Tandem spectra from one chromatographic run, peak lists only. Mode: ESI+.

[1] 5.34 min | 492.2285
high (> 30 %) | 334.0960
mid (5–30 %) | 105.0334 149.0597 197.0112 215.0230 335.1001 475.1055
low (≤ 5 %) | 160.9913 179.0009 285.0637 336.0934 371.0819 389.0884

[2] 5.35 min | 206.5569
high (> 30 %) | 105.0327
mid (5–30 %) | 148.0857 160.9930 165.1133 178.1159 179.0011 186.0453 195.0500 196.1208 197.0115 204.0422
low (≤ 5 %) | 81.0689 105.1024 106.0328 106.0475 124.0858 125.0986 150.9830 179.0883 194.9620 198.0130 199.0474

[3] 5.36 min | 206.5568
high (> 30 %) | 105.0324 195.0478 204.0515
mid (5–30 %) | 77.0405 124.0861 135.1187 148.0854 150.9824 165.1125 166.0989 178.9982 188.0300 195.2450 196.0476 196.1243 197.0114
low (≤ 5 %) | 183.9997 194.9751 204.9660

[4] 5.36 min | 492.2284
high (> 30 %) | 334.0966
mid (5–30 %) | 105.0336 149.0589 197.0126 335.1020 475.1068
low (≤ 5 %) | 150.0621 160.9906 179.0031 215.0235 285.0630 336.0953 371.0824 389.0897 476.1119

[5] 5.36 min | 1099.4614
high (> 30 %) | 1099.4594
mid (5–30 %) | 191.0944 799.3506 919.3941 979.4222 1039.4336 1040.4258
low (≤ 5 %) | 155.0838 179.0835 180.0922 205.1042 211.1122 222.1355 255.1189 417.2407 477.2581 679.3038 739.3336 740.3432 800.3367 935.2407 1041.4379

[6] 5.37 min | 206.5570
high (> 30 %) | 105.0334
mid (5–30 %) | 77.0378 95.0476 106.0378 179.0020 195.0501 197.0124 204.0557
low (≤ 5 %) | 107.0318 124.0821 150.9814 160.9922 165.0954 165.1093 166.0925 169.0663 181.0007 195.0094 195.1256 195.2211 196.0703 198.0144

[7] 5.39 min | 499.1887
high (> 30 %) | 149.0592 334.0981
mid (5–30 %) | 105.0060 105.0328 147.9903 150.0594 179.0022 181.0832 215.0255 243.1405 264.9992 283.0228 335.1024 336.0929 342.0845 343.0836 344.0733 475.1058 482.2784 493.0900 497.2734
low (≤ 5 %) | 198.0249

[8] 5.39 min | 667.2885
high (> 30 %) | 337.1043
mid (5–30 %) | 334.0909 338.1100 353.0778 354.0807 373.2253
low (≤ 5 %) | 97.1029 166.0523 227.0749 233.0835 245.0923 248.9890 331.7112 339.1194 351.0806 351.2126 355.2129 369.1948 511.7136 665.3630

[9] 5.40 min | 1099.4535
high (> 30 %) | 1099.4579
mid (5–30 %) | 859.3793 919.3904 979.4155 1039.4368 1040.4265
low (≤ 5 %) | 155.0724 167.0846 181.1010 217.1151 219.1151 417.2412 537.2855 619.2845 739.3396 799.3514 800.3555 860.3864 920.3873 921.3987 980.4406 1039.3779

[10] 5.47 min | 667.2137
high (> 30 %) | 337.1035
mid (5–30 %) | 233.0777 338.1069 339.2497 353.0944 355.2154 373.2271 391.2331
low (≤ 5 %) | 339.1094 664.3442

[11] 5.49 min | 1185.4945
high (> 30 %) | 1185.4918
mid (5–30 %) | 1065.4520 1066.4547 1125.4775 1126.4843
low (≤ 5 %) | 155.0690 181.0990 193.1037 195.1160 217.1156 443.2532 503.2778 563.2930 766.3512 825.3632 885.3980 945.4163 946.4294 1005.4418 1127.4574 1128.4641 1181.5311

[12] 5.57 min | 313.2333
high (> 30 %) | 149.0592
mid (5–30 %) | 105.0339 313.2356
low (≤ 5 %) | 150.0637 293.2112

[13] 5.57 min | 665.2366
high (> 30 %) | 337.1044 351.1204
mid (5–30 %) | 338.1053 352.1215
low (≤ 5 %) | 351.2161 353.1218 663.3449

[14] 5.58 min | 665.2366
high (> 30 %) | 337.1050 351.1193
mid (5–30 %) | 338.1075 352.1234
low (≤ 5 %) | 351.0680 353.1282

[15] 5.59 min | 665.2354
high (> 30 %) | 337.1043 351.1192
mid (5–30 %) | 338.1075 352.1237
low (≤ 5 %) | 339.1108 353.1240

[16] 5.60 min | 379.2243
high (> 30 %) | 175.0156 379.2246
mid (5–30 %) | 117.0661 141.1329 176.0194 193.0268 210.0695 215.1744 239.1507 249.0879 291.1031 302.0511 305.1515 323.1553 377.2242
low (≤ 5 %) | 81.0728 166.0926 177.1102 195.0347 229.2142 301.1729 311.1735

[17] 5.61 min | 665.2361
high (> 30 %) | 337.1044 351.1200
mid (5–30 %) | 338.1082 352.1232
low (≤ 5 %) | 339.1118 353.1283

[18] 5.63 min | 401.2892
high (> 30 %) | 401.2863
low (≤ 5 %) | 93.0723 105.0334 121.0262 123.0878 133.9780 151.0152 173.1302 177.0591 207.0142 211.0663 215.0241 233.0600 275.1088 297.8054 334.1115 335.6631 337.2890 345.1413 399.0691 399.2748 399.3080

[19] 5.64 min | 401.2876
high (> 30 %) | 401.2866
low (≤ 5 %) | 105.0275 133.0817 139.1159 145.0975 154.9470 161.0133 161.0560 163.0722 177.1353 181.0280 215.0311 261.0714 271.0835 311.3014 344.8094 356.2351 381.1833 398.3454 399.0703 399.2513 399.2893

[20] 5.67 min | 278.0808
high (> 30 %) | 278.0818
mid (5–30 %) | 81.0672 103.9471 105.0337 121.0669 142.0730 149.0581 149.1338 159.0951 163.1080 164.0258 173.1111 176.1159 178.9978 181.0365 189.0073 191.1352 197.0162 215.0211 241.9121 248.1162 267.0506

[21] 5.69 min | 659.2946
high (> 30 %) | 345.1797
mid (5–30 %) | 337.1037 346.1844
low (≤ 5 %) | 289.1172 347.1791

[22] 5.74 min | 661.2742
high (> 30 %) | 337.1051 345.1797 347.1602
mid (5–30 %) | 81.0320 133.0880 235.0295 291.1015 338.1069 346.1810 348.1632 351.1181 365.1443 366.1399
low (≤ 5 %) | 81.0663 89.0630 186.0895 263.1459 268.8988 336.1395 457.2244 609.7742 658.3723

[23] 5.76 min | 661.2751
high (> 30 %) | 337.0998 345.1781 347.1601
mid (5–30 %) | 89.0583 217.0150 232.1830 235.0415 261.2556 265.7235 265.7897 271.1814 291.0931 313.2229 338.1061 346.1874 346.2260 346.9564 348.1617 351.1212 365.1325 366.1624 488.2224

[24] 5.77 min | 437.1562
high (> 30 %) | 437.1590
mid (5–30 %) | 87.0445 128.0598 145.1013 167.0156 188.1130 189.1279 262.1412 273.0822 291.1736 301.1502 334.1069 369.0743 370.1733 376.1259 385.1906 389.2159 399.3528 405.1678 434.2950 434.3751 435.2779

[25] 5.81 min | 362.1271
high (> 30 %) | 163.0748
mid (5–30 %) | 105.0329 164.0775 362.1276
low (≤ 5 %) | 197.0129 215.0219

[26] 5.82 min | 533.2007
high (> 30 %) | 362.1277
mid (5–30 %) | 105.0326 163.0750 363.1315 503.1390 504.1406
low (≤ 5 %) | 179.0009 197.0132 215.0212 399.1122 521.1476

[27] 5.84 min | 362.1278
high (> 30 %) | 105.0333 163.0745
mid (5–30 %) | 164.0800 215.0228 362.1277
low (≤ 5 %) | 106.0355

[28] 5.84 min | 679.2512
high (> 30 %) | 337.1039 365.1356
mid (5–30 %) | 338.1074 366.1386
low (≤ 5 %) | 339.1109 367.1414 676.4072 676.9091

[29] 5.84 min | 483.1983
high (> 30 %) | 483.1996
mid (5–30 %) | 105.0320 215.0233 339.2836 362.1199 463.3073 480.1782 480.2094 480.3181 481.2257 481.3066
low (≤ 5 %) | 83.0530 116.0803 125.0617 142.0789 147.0792 187.1109 233.0742 273.0955 289.7011 298.3474 475.1012

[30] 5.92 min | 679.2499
high (> 30 %) | 337.1049 365.1364
mid (5–30 %) | 338.1080 366.1391
low (≤ 5 %) | 335.2218 367.1422

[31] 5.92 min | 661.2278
high (> 30 %) | 365.1354
mid (5–30 %) | 317.2063 366.1411 661.2253
low (≤ 5 %) | 150.0680 163.0116 163.0733 171.1156 179.0021 184.0700 222.0966 295.2322 318.2249 320.2542 321.2362 362.1246 367.1467 425.1276 478.6839 646.3154 658.4363 659.4133

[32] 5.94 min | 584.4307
high (> 30 %) | 242.2841
mid (5–30 %) | 243.2879 362.1286
low (≤ 5 %) | 163.0755 363.1343 503.1372

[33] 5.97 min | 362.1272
high (> 30 %) | 163.0749
mid (5–30 %) | 105.0333 164.0783 362.1281
low (≤ 5 %) | 215.0231 301.1093

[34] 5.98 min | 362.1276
high (> 30 %) | 163.0749
mid (5–30 %) | 105.0332 164.0786 362.1276
low (≤ 5 %) | 106.0370 197.0129 215.0223 301.1085

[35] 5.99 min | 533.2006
high (> 30 %) | 362.1275
mid (5–30 %) | 105.0328 163.0748 363.1311 399.1095 503.1371 504.1398
low (≤ 5 %) | 149.0577 164.0791 178.9994 197.0106 215.0224 301.1098 364.1252 381.1033 400.1102 521.1465

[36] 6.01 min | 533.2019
high (> 30 %) | 362.1278
mid (5–30 %) | 105.0329 163.0747 363.1310 399.1116 503.1367
low (≤ 5 %) | 197.0121 215.0224 301.1092 364.1239 504.1412 521.1489

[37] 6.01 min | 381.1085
high (> 30 %) | 381.1071
mid (5–30 %) | 93.0676 131.0837 134.1097 145.0927 159.1049 163.1500 167.0877 181.1060 211.1279 215.1321 230.0042 316.0130 347.2592 365.2092 370.0995 379.1573

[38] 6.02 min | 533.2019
high (> 30 %) | 362.1279
mid (5–30 %) | 105.0333 163.0750 363.1311 399.1114 503.1391
low (≤ 5 %) | 179.0011 197.0108 215.0233 301.1082 381.1009 400.1161 504.1409 521.1491

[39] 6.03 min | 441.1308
high (> 30 %) | 163.0749
mid (5–30 %) | 101.0700 105.0321 164.0789 343.1536

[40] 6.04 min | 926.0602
high (> 30 %) | 922.0090 923.0130 926.0593
mid (5–30 %) | 177.1131 677.9790 789.9911 923.0729 923.5843 924.0770
low (≤ 5 %) | 89.0587 163.0726 221.1354 247.9333 321.9290 341.9377 453.9451 543.9629 551.3018 583.2834 678.9908 771.4628 922.3963

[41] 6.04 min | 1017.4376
high (> 30 %) | 675.2881 676.2910 1013.6084 1014.1094
mid (5–30 %) | 163.0738 339.1576 365.1377 375.0400 497.0811 553.2422 677.3018 679.3579 693.2933 860.0320 1014.6033 1015.1168 1015.6114 1017.4337
low (≤ 5 %) | 197.0065 337.2014 678.2950 1014.5046

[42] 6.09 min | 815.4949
high (> 30 %) | 813.0106 813.5143 815.4899
mid (5–30 %) | 89.0598 133.0858 177.1121
low (≤ 5 %) | 131.0692 146.0939 165.0925 166.0901 175.0985 199.1240 221.1366 247.2050 265.1649 291.2308 471.3491 772.4352 804.5021 805.0048 811.5364 812.4804

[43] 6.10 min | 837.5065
high (> 30 %) | 835.0247 835.5268 837.5034
mid (5–30 %) | 89.0600 133.0852 177.1116
low (≤ 5 %) | 121.0640 131.0699 144.0762 166.0882 175.0962 221.1394 247.2048 265.1640 291.2332 365.1351 407.2022 451.2273 794.4398 826.5125 827.0126 834.4950

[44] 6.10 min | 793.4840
high (> 30 %) | 790.9980 791.5001 793.4773
mid (5–30 %) | 89.0597 133.0856 177.1122
low (≤ 5 %) | 121.0642 124.0808 131.0695 144.0777 199.1261 221.1375 243.1508 247.2065 265.1631 291.2313 451.2299 750.4291 782.4822 782.9913 789.5269 790.4737

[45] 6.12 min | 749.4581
high (> 30 %) | 746.9727 747.4749 749.4509
mid (5–30 %) | 89.0592 133.0856 177.1121 221.1385
low (≤ 5 %) | 85.1010 87.0433 121.0640 131.0691 165.0890 175.0975 199.1251 243.1509 247.2060 265.1651 291.2316 451.2293 738.4585 738.9623 746.4387

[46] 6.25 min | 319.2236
high (> 30 %) | 319.2231
low (≤ 5 %) | 85.0957 89.0238 90.0581 106.0370 113.1267 118.0004 129.0913 150.0679 151.0628 151.0926 160.1139 161.0983 163.1447 171.0614 211.1393 247.1550 265.1714 285.2721 294.1724 317.1465 317.2035

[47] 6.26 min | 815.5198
high (> 30 %) | 815.5128
low (≤ 5 %) | 89.0589 133.0824 166.0904 177.1075 331.1675 391.1954 451.2352 551.3041 639.3851 689.3669 729.4047 730.4113 811.3645 811.4135 811.5557 812.0073 812.3840 812.5590 813.0021 813.4424 813.5030

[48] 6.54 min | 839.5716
high (> 30 %) | 839.5715
low (≤ 5 %) | 133.0854 835.6219 836.6226 837.5608 837.6254

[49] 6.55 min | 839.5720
high (> 30 %) | 839.5720
low (≤ 5 %) | 89.0599 133.0851 501.2550 835.6176 836.6216 837.6221

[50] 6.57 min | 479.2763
high (> 30 %) | 136.9994 219.0047 349.1399 479.2757
mid (5–30 %) | 89.0597 133.0838 147.0211 163.0155 172.9984 191.0105 193.0621 200.9938 220.0073 237.0149 275.0656 293.0760 350.1428 405.2024 423.2168 465.3785 476.3075 477.3158

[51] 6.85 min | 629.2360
high (> 30 %) | 629.2366
mid (5–30 %) | 133.0845 149.0551 261.1088 311.2522 325.1982 337.1066 338.1086 409.1270 507.1983 611.4768
low (≤ 5 %) | 89.0584 262.1105 312.2607 326.2005 381.3521 401.2789 410.1244 410.3581 428.3610 445.3332 627.3973

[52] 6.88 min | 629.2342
high (> 30 %) | 629.2371
mid (5–30 %) | 261.1073 325.2011 337.1030 409.1273 507.1985
low (≤ 5 %) | 121.0647 133.0838 163.0717 189.0210 262.1118 326.2022 338.1040 410.1280 446.3725 508.2030 579.4758 611.4730 612.4793 627.3324 627.4013 627.4454

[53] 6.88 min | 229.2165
high (> 30 %) | 103.0755 229.2142
mid (5–30 %) | 85.1033 89.0619 93.0600 99.0383 102.0568 107.0877 111.0796 117.0926 121.0928 129.0897 131.1007 139.1047 157.0615 174.1399 191.1686
low (≤ 5 %) | 118.9412 137.1334 145.1234 173.1519 209.1892

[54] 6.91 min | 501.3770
high (> 30 %) | 501.3764
mid (5–30 %) | 499.3760
low (≤ 5 %) | 83.0844 103.0807 117.0900 121.0995 158.0311 175.1061 177.1142 180.0657 233.1815 261.1342 289.1859 334.1006 395.2249 430.2812 441.3224 442.3339 458.3785 498.3409 499.2668 499.6913

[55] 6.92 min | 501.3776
high (> 30 %) | 501.3763
mid (5–30 %) | 499.3740
low (≤ 5 %) | 89.0568 98.9877 108.0840 115.0741 121.0329 149.0920 175.1382 198.2265 228.8848 232.1346 272.7399 327.1401 342.2006 395.1832 457.3661 485.3323 490.1839 498.2762 498.3547 499.2889

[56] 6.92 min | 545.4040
high (> 30 %) | 545.4017
low (≤ 5 %) | 86.0949 117.0906 151.1553 161.1191 163.0811 235.1384 239.0730 249.9132 264.1678 315.1121 337.0932 338.1139 397.2943 469.0547 501.2921 508.3715 509.3777 511.4359 542.4557 543.2920 543.3748

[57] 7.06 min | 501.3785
high (> 30 %) | 501.3759
mid (5–30 %) | 499.3709
low (≤ 5 %) | 87.0462 133.0879 145.0994 154.0855 200.1210 212.2359 234.9107 338.1226 346.1311 374.0405 385.2414 395.3614 412.0175 459.5510 463.3385 481.3336 482.3777 498.2981 498.4051 499.2968

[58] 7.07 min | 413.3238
high (> 30 %) | 413.3234
mid (5–30 %) | 411.3640
low (≤ 5 %) | 81.0673 139.0719 149.0593 150.0625 160.0879 161.1025 165.0567 165.0887 173.0964 191.1082 226.1749 259.0240 269.1373 269.1626 281.0971 360.2408 373.7445 397.2995 411.2698 411.3084

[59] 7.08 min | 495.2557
high (> 30 %) | 495.2588
mid (5–30 %) | 89.0609 177.1153 383.1281 383.1519 439.1490 439.1982 479.4008 493.3524
low (≤ 5 %) | 90.0625 181.9953 197.0823 239.1444 285.2824 302.2629 338.1088 386.0541 400.7651 439.1096 440.2021 479.3634 492.3233

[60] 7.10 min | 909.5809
high (> 30 %) | 909.5762
mid (5–30 %) | 187.1519 365.1374 544.3405 748.8527 864.5648 868.4954 905.5889 906.0093 906.5776 906.6340 907.4474 907.5593
low (≤ 5 %) | 164.9304 213.1398 289.1855 341.1724 712.3140 770.6204 853.5800 905.5021 906.5284

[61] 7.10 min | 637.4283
high (> 30 %) | 325.1964 337.1040 634.4637 637.4307
mid (5–30 %) | 87.0447 89.0575 161.0964 186.0889 235.1234 265.1485 296.1565 326.2023 337.0614 338.1106 513.8320 627.7280 633.4346 633.4704 634.2023 635.1300 635.3446 635.4703

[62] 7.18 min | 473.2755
high (> 30 %) | 251.0462 307.1118 363.1697 419.2350 471.3321 471.3415
mid (5–30 %) | 81.0676 161.1326 166.9896 213.0052 232.1322 239.1392 252.0529 339.2747 343.1399 364.1730 371.2134 378.2970 455.3545 470.3325 471.2744 473.2723

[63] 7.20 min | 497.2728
high (> 30 %) | 497.2736
mid (5–30 %) | 385.1448 441.2078 494.5667 495.2551 495.5651
low (≤ 5 %) | 133.0842 284.1787 315.1783 329.0855 334.9407 365.1860 366.2074 386.1566 393.1918 439.1932 442.2180 483.3670 494.3019 494.4798 495.3222 495.4067

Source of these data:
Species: Homo sapiens
Acquired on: maXis
Study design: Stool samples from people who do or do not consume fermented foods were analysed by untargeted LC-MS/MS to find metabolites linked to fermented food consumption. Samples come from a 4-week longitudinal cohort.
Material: feces
Dataset: Danone fermentation study
Keywords: fecal, fermentation, fermented foods
